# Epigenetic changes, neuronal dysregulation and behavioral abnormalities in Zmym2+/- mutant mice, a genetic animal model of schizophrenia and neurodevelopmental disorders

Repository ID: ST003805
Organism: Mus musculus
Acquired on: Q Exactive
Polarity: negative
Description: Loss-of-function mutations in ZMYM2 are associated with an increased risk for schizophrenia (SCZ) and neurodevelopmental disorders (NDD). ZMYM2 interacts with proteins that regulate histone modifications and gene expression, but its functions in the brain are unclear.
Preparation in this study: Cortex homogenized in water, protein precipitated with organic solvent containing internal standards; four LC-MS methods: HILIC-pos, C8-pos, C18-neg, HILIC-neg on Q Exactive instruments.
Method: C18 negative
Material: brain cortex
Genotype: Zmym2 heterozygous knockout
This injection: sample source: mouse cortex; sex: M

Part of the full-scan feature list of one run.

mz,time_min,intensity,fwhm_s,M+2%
241.181,11.86,4.0e5,3,-
117.929,11.87,8.7e5,1,-
233.154,11.88,2.5e6,3,1
243.196,11.88,6.2e5,3,-
438.298,11.89,6.4e5,3,5
271.227,11.91,5.2e5,3,-
117.929,11.91,8.6e5,3,-
528.308,11.92,2.2e6,3,5
319.227,11.92,1.9e6,3,4
563.270,11.92,5.3e5,3,-
247.170,11.93,3.0e5,3,-
546.280,11.93,1.4e6,3,5
576.260,11.93,4.0e5,3,-
578.218,11.93,3.0e5,3,14
89.024,11.93,1.0e6,2,-
122.976,11.93,8.7e5,7,-
504.270,11.94,6.8e5,3,6
521.260,11.95,3.0e5,3,-
291.160,11.96,3.2e5,4,-
580.360,11.98,1.8e6,3,7
556.316,11.98,1.4e6,3,34
618.307,11.98,1.4e6,3,6
506.324,11.98,1.4e6,3,6
89.024,11.98,1.1e6,2,-
610.334,11.98,5.9e5,3,-
638.275,11.98,5.9e5,3,13
651.323,11.98,4.2e5,4,-
702.320,11.98,4.2e5,4,7
106.041,11.98,3.6e5,2,-
648.348,11.98,3.4e5,3,-
634.332,11.99,2.0e6,4,7
122.976,11.99,9.9e5,5,-
140.986,11.99,3.2e5,3,-
343.227,12.01,2.8e5,4,-
117.929,12.02,9.2e5,10,-
106.041,12.03,6.3e5,1,-
140.986,12.05,2.8e5,4,-
114.934,12.05,3.9e5,15,-
319.227,12.05,2.2e6,3,2
269.212,12.05,6.8e5,4,-
122.976,12.06,8.0e5,4,-
114.934,12.09,3.9e5,2,-
117.929,12.09,8.4e5,2,-
297.243,12.11,3.5e5,14,-
291.160,12.11,3.1e5,4,-
271.227,12.12,4.9e5,4,-
596.296,12.12,4.2e5,3,6
106.005,12.13,4.3e5,6,-
114.934,12.13,3.9e5,2,-
112.986,12.13,1.1e6,2,-
117.929,12.13,9.1e5,2,-
122.976,12.13,8.1e5,6,-
106.041,12.15,3.0e5,1,-
89.024,12.16,9.4e5,7,-
117.929,12.16,9.3e5,2,-
616.361,12.17,5.4e5,3,8
112.986,12.19,1.1e6,1,-
117.929,12.19,8.8e5,1,-
122.976,12.19,8.4e5,5,-
269.212,12.19,8.0e5,3,-
319.227,12.20,1.4e6,3,-
112.986,12.21,1.0e6,5,-
117.929,12.21,9.4e5,2,-
114.934,12.21,4.1e5,4,-
313.238,12.21,2.9e5,3,-
466.293,12.23,6.3e5,3,4
117.929,12.25,8.7e5,4,-
122.976,12.27,7.6e5,1,-
106.041,12.27,4.2e5,1,-
122.976,12.29,8.2e5,2,-
554.345,12.29,8.1e5,4,6
277.144,12.30,9.3e5,3,-
106.041,12.30,2.9e5,1,-
530.285,12.31,3.2e5,6,-
112.986,12.32,1.0e6,5,-
122.976,12.32,8.3e5,3,-
106.005,12.32,4.4e5,12,-
117.929,12.34,9.9e5,6,-
118.918,12.34,7.8e5,18,-
114.934,12.34,4.4e5,8,-
112.986,12.35,1.0e6,2,-
592.361,12.35,6.0e5,3,7
89.024,12.36,9.2e5,14,-
122.976,12.36,7.8e5,5,-
269.212,12.36,7.8e5,4,-
319.227,12.36,6.6e5,3,-
106.005,12.36,4.1e5,2,-
271.227,12.37,5.6e5,3,-
112.986,12.38,1.0e6,1,-
106.041,12.38,7.1e5,1,-
114.934,12.38,3.9e5,1,-
112.986,12.39,1.0e6,2,-
106.005,12.41,4.2e5,1,-
114.934,12.42,3.7e5,3,-
117.929,12.42,9.0e5,5,-
297.243,12.42,4.3e5,6,-
106.041,12.43,3.1e5,1,-
106.041,12.45,4.0e5,1,-
112.986,12.45,1.0e6,2,-
122.976,12.46,7.7e5,2,-
106.005,12.46,4.2e5,4,-
112.986,12.47,1.1e6,2,-
114.934,12.48,3.9e5,5,-
106.005,12.49,4.3e5,3,-
89.024,12.50,8.9e5,2,-
117.929,12.50,9.0e5,2,-
112.986,12.53,1.1e6,3,-
89.024,12.53,9.1e5,2,-
122.976,12.53,7.9e5,1,-
106.005,12.53,4.1e5,2,-
447.134,12.54,5.2e5,9,-
117.929,12.54,9.7e5,2,-
122.976,12.54,8.6e5,1,-
118.918,12.54,6.8e5,2,-
106.041,12.54,3.1e5,2,-
151.015,12.55,9.0e5,86,-
112.986,12.56,1.2e6,3,-
117.929,12.56,9.5e5,2,-
199.170,12.59,1.1e6,3,-
89.024,12.59,8.6e5,4,-
269.212,12.59,8.0e5,4,-
106.005,12.59,4.4e5,2,-
106.041,12.59,3.9e5,2,-
114.934,12.61,4.2e5,16,-
106.041,12.62,6.1e5,1,-
112.986,12.64,1.0e6,1,-
106.005,12.64,4.2e5,3,-
122.976,12.65,8.3e5,7,-
117.929,12.66,8.6e5,1,-
205.159,12.66,3.4e5,3,-
112.986,12.66,1.0e6,5,-
117.929,12.66,9.5e5,2,-
106.004,12.66,4.4e5,1,-
548.296,12.67,5.0e5,3,6
165.040,12.68,4.6e5,3,-
122.976,12.69,7.9e5,2,-
89.024,12.70,9.1e5,5,-
106.005,12.71,4.7e5,4,-
585.351,12.72,6.5e5,3,-
582.376,12.72,3.0e5,3,-
117.929,12.72,8.6e5,1,-
106.041,12.72,8.5e5,1,-
636.348,12.73,3.4e5,4,-
122.976,12.73,7.8e5,3,-
112.986,12.74,1.1e6,3,-
122.976,12.76,7.3e5,2,-
112.986,12.77,1.0e6,1,-
106.041,12.78,8.3e5,1,-
112.986,12.79,1.1e6,1,-
106.005,12.79,5.0e5,4,-
122.976,12.79,7.8e5,2,-
112.986,12.81,1.1e6,1,-
117.929,12.82,9.5e5,4,-
89.024,12.83,8.8e5,8,-
106.041,12.83,6.4e5,1,-
122.976,12.84,7.9e5,3,-
129.976,12.84,6.9e5,83,-
112.986,12.85,1.1e6,2,-
106.005,12.86,4.7e5,3,-
112.986,12.87,1.1e6,3,-
299.259,12.87,2.6e6,3,2
114.934,12.88,4.3e5,7,-
112.986,12.91,1.1e6,4,-
106.041,12.91,5.9e5,2,-
269.212,12.91,6.5e5,3,-
117.929,12.92,1.1e6,4,-
106.041,12.93,1.1e6,1,-
83.025,12.93,2.9e5,1,-
89.024,12.94,9.0e5,3,-
616.283,12.94,4.8e5,3,10
543.304,12.94,3.3e5,3,-
548.295,12.95,2.8e6,3,5
565.286,12.95,1.2e6,3,7
580.233,12.95,7.0e5,3,12
578.275,12.95,6.8e5,3,7
283.263,12.95,3.8e5,5,-
538.266,12.95,3.4e5,3,38
600.257,12.95,3.9e5,3,-
122.976,12.98,9.4e5,8,-
112.985,12.98,8.6e5,3,-
89.024,12.98,8.9e5,2,-
582.376,13.00,1.8e6,3,-
558.332,13.00,1.1e6,4,31
508.339,13.00,1.1e6,3,-
122.976,13.00,8.3e5,1,-
620.322,13.00,7.9e5,4,-
106.005,13.00,5.2e5,9,-
653.338,13.00,4.0e5,4,-
650.364,13.00,3.7e5,4,8
89.024,13.00,9.5e5,15,-
636.348,13.01,1.5e6,4,7
640.291,13.01,5.4e5,4,14
704.336,13.01,3.5e5,4,-
612.350,13.01,3.4e5,4,-
297.243,13.02,3.3e5,3,-
122.976,13.03,9.1e5,14,-
249.185,13.05,5.4e5,3,-
112.985,13.05,1.2e6,5,-
117.929,13.06,8.7e5,2,-
112.986,13.10,1.2e6,4,-
299.259,13.11,3.7e5,4,-
106.005,13.12,5.4e5,6,-
106.041,13.13,1.5e6,3,-
83.025,13.13,3.3e5,4,-
299.201,13.13,1.1e6,3,-
106.005,13.14,4.9e5,1,-
112.985,13.16,1.2e6,2,-
112.986,13.19,1.2e6,2,-
249.149,13.19,5.0e5,3,-
297.243,13.21,7.7e5,6,-
112.986,13.21,1.3e6,1,-
106.005,13.21,5.6e5,5,-
506.324,13.21,5.4e5,3,5
106.041,13.23,1.6e6,1,-
83.025,13.23,3.0e5,2,-
129.976,13.25,7.0e5,5,-
122.976,13.25,7.7e5,1,-
594.376,13.27,8.7e5,4,-
112.986,13.29,1.3e6,4,-
106.005,13.29,6.2e5,5,-
106.041,13.31,1.3e6,2,-
145.050,13.31,4.3e5,2,-
112.986,13.31,1.3e6,3,-
151.014,13.31,1.2e6,50,-
469.210,13.32,7.5e5,8,11
106.005,13.32,6.0e5,3,-
533.226,13.32,2.8e5,8,14
121.999,13.35,1.0e6,102,-
269.212,13.35,8.0e5,3,-
83.025,13.35,3.4e5,2,-
117.929,13.36,9.6e5,2,-
532.301,13.36,4.9e5,3,5
106.041,13.37,2.5e6,2,-
89.024,13.41,8.7e5,23,-
106.041,13.42,1.4e6,1,-
271.227,13.42,8.0e5,3,-
112.986,13.43,1.4e6,7,-
127.001,13.44,3.7e5,5,-
106.005,13.45,5.9e5,4,-
297.243,13.45,4.5e5,4,-
127.001,13.49,3.9e5,3,-
122.976,13.49,8.1e5,3,-
106.041,13.50,2.1e6,1,-
319.227,13.56,4.0e5,3,-
106.041,13.57,1.5e6,1,-
117.929,13.57,1.1e6,14,-
127.001,13.57,4.1e5,6,-
83.025,13.57,3.6e5,2,-
118.918,13.62,4.1e5,40,-
112.986,13.63,1.4e6,5,-
129.976,13.64,7.6e5,31,-
800.544,13.64,2.8e5,57,-
127.001,13.64,4.3e5,4,-
110.007,13.64,3.2e5,47,-
112.986,13.67,1.4e6,1,-
106.041,13.68,1.9e6,2,-
127.001,13.69,4.6e5,5,-
543.295,13.71,4.3e5,3,-
122.976,13.73,1.1e6,25,-
89.024,13.73,9.0e5,17,-
106.005,13.73,7.7e5,11,-
83.025,13.73,7.4e5,1,-
107.036,13.73,4.9e5,1,-
127.001,13.74,4.6e5,2,-
106.004,13.75,7.0e5,3,-
325.217,13.77,7.6e5,3,-
127.001,13.78,4.9e5,6,-
112.985,13.78,1.5e6,5,-
129.976,13.79,7.7e5,2,-
117.929,13.79,1.2e6,18,-
83.025,13.81,5.7e5,5,-
107.036,13.81,4.0e5,1,-
369.158,13.82,5.6e5,9,-
369.204,13.82,3.4e5,2,-
150.997,13.86,1.0e6,77,-
127.001,13.87,4.5e5,3,-
112.986,13.88,1.4e6,3,-
107.036,13.89,3.2e5,1,-
251.201,13.89,3.0e5,2,-
112.986,13.90,1.4e6,3,-
455.249,13.91,2.6e6,8,-
409.244,13.91,8.7e5,8,-
472.239,13.91,6.5e5,8,-
469.265,13.91,2.9e5,8,-
127.001,13.91,4.8e5,4,-
277.217,13.94,6.2e5,3,-
83.025,13.94,4.8e5,5,-
106.005,13.94,8.6e5,2,-
110.007,13.94,3.7e5,18,-
127.001,13.96,5.0e5,4,-
187.097,13.98,4.9e5,3,-
112.986,13.99,1.4e6,8,-
127.001,13.99,5.4e5,7,-
119.947,14.00,3.0e5,7,-
132.868,14.01,3.0e5,98,-
271.227,14.01,7.2e5,3,-
748.568,14.02,3.9e5,36,-
277.217,14.03,1.9e6,2,2
106.041,14.06,2.6e6,1,-
295.188,14.06,5.5e5,3,-
89.024,14.07,9.0e5,7,-
83.025,14.08,7.3e5,3,-
107.036,14.08,4.6e5,3,-
146.011,14.09,3.5e5,47,-
83.025,14.09,5.6e5,2,-
747.565,14.10,8.8e5,42,-
127.001,14.11,5.2e5,3,-
121.029,14.11,2.8e5,89,-
112.985,14.13,1.3e6,4,-
127.001,14.14,5.0e5,2,-
106.041,14.15,2.5e6,2,-
107.036,14.15,2.9e5,2,-
96.960,14.17,2.5e6,1,-
171.102,14.17,8.9e5,4,-
106.041,14.18,2.6e6,2,-
127.001,14.19,6.1e5,3,-
112.985,14.19,1.3e6,1,-
96.960,14.20,2.8e6,3,-
112.986,14.20,1.2e6,1,-
129.976,14.20,7.3e5,9,-
83.025,14.20,5.8e5,2,-
146.011,14.20,4.2e5,3,-
110.007,14.22,4.9e5,16,-
150.991,14.22,2.9e5,1,-
96.960,14.23,2.8e6,6,-
117.929,14.23,1.2e6,13,-
106.005,14.23,1.2e6,21,-
377.272,14.23,4.0e5,108,-
122.976,14.23,1.4e6,24,-
127.001,14.23,5.5e5,5,-
255.232,14.23,4.5e5,47,-
131.036,14.26,3.4e5,2,-
145.052,14.26,3.3e5,2,-
133.999,14.27,5.8e5,43,-
826.559,14.28,1.6e6,8,14
129.976,14.28,6.7e5,2,-
112.985,14.30,1.1e6,5,-
106.041,14.30,2.8e6,1,-
121.999,14.31,2.2e6,43,-
134.894,14.31,1.4e6,2,-
81.809,14.32,3.1e5,2,-
677.453,14.33,2.2e6,2,11
283.242,14.33,1.3e6,3,-
427.157,14.33,8.0e5,2,-
328.214,14.33,3.1e5,4,-
96.960,14.34,2.5e6,2,-
122.976,14.34,2.0e6,4,-
134.894,14.34,1.7e6,2,-
363.209,14.34,1.4e6,3,33
117.928,14.34,1.4e6,4,-
385.191,14.34,6.5e5,4,-
136.891,14.34,5.5e5,3,-
409.235,14.34,5.4e5,4,-
117.019,14.34,4.2e5,65,-
115.004,14.34,3.3e5,33,-
447.181,14.34,2.9e5,3,-
321.204,14.35,4.9e5,3,-
96.960,14.36,2.1e6,1,-
131.036,14.36,4.8e5,1,-
130.041,14.36,3.4e5,1,-
133.999,14.36,6.8e5,4,-
107.036,14.36,5.8e5,1,-
96.960,14.39,2.0e6,2,-
117.929,14.40,1.0e6,2,-
146.011,14.40,4.2e5,1,-
89.024,14.41,8.2e5,8,-
112.985,14.41,1.1e6,3,-
96.960,14.41,2.3e6,5,-
83.025,14.41,6.1e5,1,-
150.997,14.42,1.8e6,32,-
117.928,14.42,1.2e6,2,-
146.011,14.42,4.8e5,1,-
747.564,14.42,4.0e5,8,-
112.985,14.42,1.1e6,4,-
107.036,14.43,8.6e5,1,-
117.929,14.45,1.1e6,2,-
92.025,14.45,3.5e5,2,-
109.040,14.45,3.4e5,4,-
121.999,14.46,2.7e6,8,-
150.997,14.46,1.9e6,2,-
826.559,14.46,1.5e6,8,-
129.976,14.46,5.9e5,8,-
255.232,14.46,3.7e5,9,-
843.550,14.46,3.2e5,11,-
277.144,14.46,3.0e5,9,-
115.921,14.46,2.9e5,20,-
107.036,14.46,5.8e5,1,-
131.036,14.46,5.3e5,2,-
145.052,14.46,4.6e5,3,-
130.041,14.46,3.8e5,3,-
96.960,14.48,1.8e6,2,-
146.011,14.48,5.4e5,4,-
150.991,14.48,3.9e5,16,-
106.005,14.49,1.6e6,10,-
112.985,14.49,9.1e5,2,-
89.024,14.49,7.2e5,1,-
371.219,14.50,2.9e6,2,3
134.894,14.50,2.5e6,1,-
96.960,14.51,2.0e6,2,-
117.928,14.51,1.7e6,2,-
